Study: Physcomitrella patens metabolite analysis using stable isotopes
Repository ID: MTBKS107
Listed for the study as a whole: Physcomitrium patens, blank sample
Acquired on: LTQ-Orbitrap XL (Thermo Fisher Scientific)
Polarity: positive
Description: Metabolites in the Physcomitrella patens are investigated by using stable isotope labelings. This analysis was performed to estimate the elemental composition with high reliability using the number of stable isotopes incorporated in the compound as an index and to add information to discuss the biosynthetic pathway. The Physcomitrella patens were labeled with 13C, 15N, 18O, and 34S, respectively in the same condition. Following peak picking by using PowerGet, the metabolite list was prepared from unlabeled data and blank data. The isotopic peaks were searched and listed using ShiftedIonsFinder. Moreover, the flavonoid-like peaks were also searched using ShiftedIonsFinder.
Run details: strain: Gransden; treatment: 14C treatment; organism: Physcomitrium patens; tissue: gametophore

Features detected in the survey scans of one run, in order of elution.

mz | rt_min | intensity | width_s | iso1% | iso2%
171.149 | 29.40 | 5.1e5 | 19 | 10 | -
195.087 | 29.51 | 4.7e5 | 23 | - | -
370.306 | 29.55 | 1.3e6 | 11 | 21 | 2
325.248 | 29.55 | 8.5e5 | 11 | 18 | 1
195.087 | 30.06 | 4.2e5 | 61 | - | -
571.086 | 30.13 | 6.5e5 | 16 | 38 | 13
264.232 | 30.17 | 1.1e6 | 11 | 19 | 1
223.063 | 30.36 | 8.8e5 | 33 | - | -
571.086 | 30.64 | 6.7e5 | 14 | 37 | 12
573.102 | 30.80 | 3.2e5 | 19 | 41 | 15
195.087 | 30.96 | 4.0e5 | 34 | - | -
195.088 | 31.16 | 3.9e5 | 14 | - | -
195.087 | 32.16 | 3.9e5 | 71 | - | -
195.088 | 33.97 | 3.2e5 | 17 | - | -
195.087 | 34.05 | 3.4e5 | 30 | - | -
214.253 | 34.75 | 5.3e5 | 10 | 15 | -
195.087 | 34.75 | 3.2e5 | 44 | - | -
228.268 | 35.24 | 2.8e5 | 10 | 16 | -
228.195 | 35.53 | 3.2e5 | 21 | 14 | -
432.238 | 35.56 | 4.4e5 | 12 | 26 | 3
199.180 | 35.64 | 1.1e6 | 14 | 12 | -
297.082 | 36.00 | 2.5e5 | 450 | - | -
195.088 | 36.08 | 2.9e5 | 141 | - | -
223.063 | 36.12 | 6.6e5 | 149 | - | -
432.238 | 37.04 | 5.8e6 | 17 | 26 | 3
387.180 | 37.06 | 5.3e6 | 12 | 24 | 2
404.207 | 37.06 | 4.6e6 | 12 | 24 | 2
790.380 | 37.06 | 2.1e6 | 9 | 49 | 13
599.410 | 37.06 | 3.5e5 | 45 | 46 | 9
241.567 | 37.06 | 3.2e5 | 12 | 22 | -
285.133 | 37.06 | 2.5e5 | 11 | 19 | -
489.227 | 37.06 | 2.5e5 | 9 | 29 | -
249.206 | 37.22 | 2.2e6 | 21 | 14 | 1
294.264 | 37.22 | 1.8e6 | 21 | 16 | 1
266.233 | 37.22 | 6.1e5 | 20 | 14 | 1
219.187 | 37.53 | 4.0e5 | 15 | 13 | -
432.238 | 37.99 | 5.0e5 | 14 | 24 | 3
387.180 | 37.99 | 2.8e5 | 14 | 25 | -
225.196 | 38.07 | 2.4e6 | 12 | 13 | 1
449.385 | 38.07 | 4.4e5 | 12 | 28 | 3
432.238 | 38.77 | 3.1e5 | 15 | 25 | 3
599.410 | 38.81 | 3.9e5 | 18 | - | -
600.413 | 38.81 | 3.2e5 | 18 | - | -
602.420 | 38.81 | 3.1e5 | 15 | - | -
601.416 | 38.81 | 3.0e5 | 15 | - | -
603.423 | 38.81 | 2.7e5 | 15 | - | -
372.347 | 41.48 | 3.7e5 | 12 | 23 | -
602.420 | 41.56 | 8.4e5 | 14 | - | -
601.416 | 41.56 | 7.8e5 | 14 | - | -
600.413 | 41.56 | 7.5e5 | 14 | - | -
599.410 | 41.56 | 7.5e5 | 14 | - | -
603.423 | 41.56 | 7.5e5 | 14 | - | -
604.426 | 41.56 | 5.7e5 | 14 | - | -
605.430 | 41.56 | 4.1e5 | 14 | - | -
606.433 | 41.56 | 2.7e5 | 14 | - | -
358.368 | 42.34 | 5.2e5 | 12 | 21 | -
440.410 | 42.59 | 7.0e5 | 10 | 28 | 4
326.378 | 42.88 | 6.8e5 | 12 | 23 | 2
586.425 | 43.12 | 6.3e5 | 14 | - | -
585.422 | 43.12 | 5.9e5 | 12 | - | -
583.415 | 43.12 | 5.6e5 | 14 | - | -
587.428 | 43.12 | 5.5e5 | 14 | - | -
584.418 | 43.12 | 5.4e5 | 12 | - | -
588.432 | 43.12 | 4.2e5 | 14 | - | -
589.435 | 43.12 | 3.1e5 | 14 | - | -
928.600 | 43.28 | 2.5e5 | 139 | 55 | -
540.426 | 43.36 | 2.8e5 | 13 | 31 | -
400.379 | 44.08 | 4.0e5 | 10 | 25 | -
200.201 | 44.20 | 8.4e5 | 7 | 18 | 1
468.441 | 44.94 | 9.3e5 | 12 | 33 | 5
532.355 | 45.42 | 1.4e6 | 43 | 34 | 5
504.324 | 45.42 | 2.5e5 | 43 | 31 | -
568.457 | 45.86 | 4.5e5 | 10 | 34 | 6
440.358 | 45.98 | 2.7e5 | 15 | 23 | -
396.332 | 46.20 | 3.2e5 | 13 | 22 | -
954.615 | 46.20 | 2.5e5 | 45 | 60 | 18
954.615 | 47.76 | 2.5e5 | 50 | 57 | 19
338.342 | 47.88 | 1.2e6 | 55 | 24 | 3
371.101 | 48.09 | 2.9e5 | 516 | - | -
554.176 | 48.47 | 5.6e5 | 361 | - | -
1004.631 | 48.99 | 6.4e5 | 36 | 61 | 19
284.295 | 49.07 | 8.0e5 | 28 | 19 | 2
600.418 | 49.24 | 7.5e5 | 18 | - | -
601.424 | 49.24 | 4.9e5 | 26 | 31 | 8
954.615 | 49.50 | 2.5e5 | 41 | 58 | 18
228.232 | 49.62 | 6.8e5 | 15 | 14 | -
310.310 | 49.88 | 2.6e5 | 29 | 23 | -
534.286 | 50.40 | 1.6e6 | 12 | 34 | 6
506.254 | 50.40 | 6.4e5 | 12 | 33 | 4
489.228 | 50.40 | 4.6e5 | 12 | 31 | -
601.425 | 50.44 | 5.2e5 | 25 | 40 | 9
754.493 | 50.48 | 4.6e5 | 15 | - | -
753.490 | 50.48 | 4.4e5 | 15 | - | -
752.486 | 50.48 | 3.9e5 | 15 | - | -
755.496 | 50.48 | 3.7e5 | 15 | - | -
756.500 | 50.48 | 3.0e5 | 15 | 73 | 49
600.469 | 50.48 | 2.9e5 | 15 | 38 | 5
751.483 | 50.48 | 2.7e5 | 15 | - | -
600.418 | 50.52 | 3.7e5 | 30 | - | -
556.443 | 50.69 | 3.3e5 | 12 | 28 | 2
980.631 | 50.73 | 2.6e6 | 45 | 59 | 19
639.499 | 50.85 | 5.1e5 | 32 | 40 | 10
512.417 | 50.90 | 3.2e5 | 12 | 26 | -
585.452 | 50.98 | 5.4e5 | 27 | 38 | 7
792.563 | 51.02 | 3.3e5 | 27 | 48 | 13
764.531 | 51.06 | 2.7e6 | 27 | 47 | 12
468.390 | 51.14 | 3.3e5 | 15 | 25 | -
628.195 | 51.31 | 6.5e5 | 302 | 44 | 28
424.363 | 51.31 | 2.7e5 | 13 | 25 | -
703.215 | 51.31 | 2.6e5 | 362 | - | -
930.615 | 51.56 | 2.7e6 | 47 | 55 | 17
336.326 | 51.60 | 2.8e5 | 24 | 25 | -
589.483 | 51.68 | 7.1e5 | 29 | 41 | 8
751.536 | 51.73 | 2.7e5 | 29 | 45 | 12
280.264 | 51.80 | 1.8e6 | 14 | 18 | 2
702.214 | 52.13 | 5.2e5 | 379 | - | -
776.233 | 52.13 | 4.3e5 | 365 | - | -
851.253 | 52.13 | 2.9e5 | 336 | - | -
777.234 | 52.26 | 2.8e5 | 352 | - | -
435.395 | 52.42 | 1.2e6 | 15 | 29 | 3
498.464 | 52.42 | 4.9e5 | 15 | 31 | 4
472.437 | 52.51 | 3.0e5 | 41 | 32 | 4
925.272 | 52.51 | 2.9e5 | 267 | 68 | 37
450.322 | 52.51 | 2.6e5 | 13 | 34 | -
956.631 | 52.85 | 2.4e6 | 30 | 56 | 18
984.663 | 52.85 | 2.6e5 | 30 | 60 | 19
615.499 | 52.85 | 2.6e5 | 23 | 43 | 8
961.587 | 52.97 | 3.7e5 | 59 | 55 | 17
391.285 | 53.23 | 3.4e5 | 21 | 26 | -
924.271 | 53.27 | 3.7e5 | 265 | - | -
607.293 | 53.70 | 4.6e5 | 20 | 38 | 10
1006.648 | 53.78 | 2.1e6 | 33 | - | -
1008.654 | 53.78 | 4.2e5 | 33 | 25 | -
1007.651 | 53.91 | 1.3e6 | 33 | - | -
1011.603 | 53.99 | 3.1e5 | 40 | 56 | 19
740.532 | 54.20 | 4.6e5 | 19 | 46 | 9
982.649 | 54.28 | 2.4e5 | 25 | 60 | 15
956.633 | 54.35 | 3.2e5 | 35 | 61 | 15
599.411 | 54.45 | 1.7e6 | 18 | - | -
600.415 | 54.45 | 1.5e6 | 18 | - | -
602.421 | 54.45 | 1.4e6 | 16 | - | -
601.418 | 54.45 | 1.4e6 | 16 | - | -
603.425 | 54.45 | 1.3e6 | 16 | - | -
604.428 | 54.45 | 1.0e6 | 16 | - | -
605.431 | 54.45 | 7.0e5 | 16 | 61 | 37
583.416 | 54.51 | 8.2e5 | 21 | - | -
584.421 | 54.62 | 6.0e5 | 19 | - | -
850.252 | 54.66 | 4.1e5 | 387 | - | -
998.290 | 54.66 | 2.5e5 | 260 | 87 | 62
256.264 | 54.70 | 4.3e5 | 14 | 18 | -
282.222 | 54.74 | 1.3e6 | 15 | 22 | 2
766.546 | 55.20 | 2.0e6 | 24 | 48 | 12
794.577 | 55.24 | 3.9e5 | 37 | - | -
282.279 | 55.35 | 4.5e6 | 17 | 18 | 1
982.646 | 55.77 | 1.8e6 | 56 | 61 | 20
987.601 | 55.77 | 4.4e5 | 42 | 60 | 21
792.562 | 56.39 | 3.5e5 | 21 | 51 | 12
932.630 | 56.53 | 4.5e5 | 29 | 54 | 17
490.817 | 56.80 | 7.6e5 | 10 | 11 | -
467.801 | 56.80 | 4.9e5 | 7 | - | -
508.827 | 56.80 | 3.8e5 | 7 | - | -
201.975 | 56.83 | 4.6e5 | 9 | - | -
174.953 | 56.83 | 3.4e5 | 9 | - | -
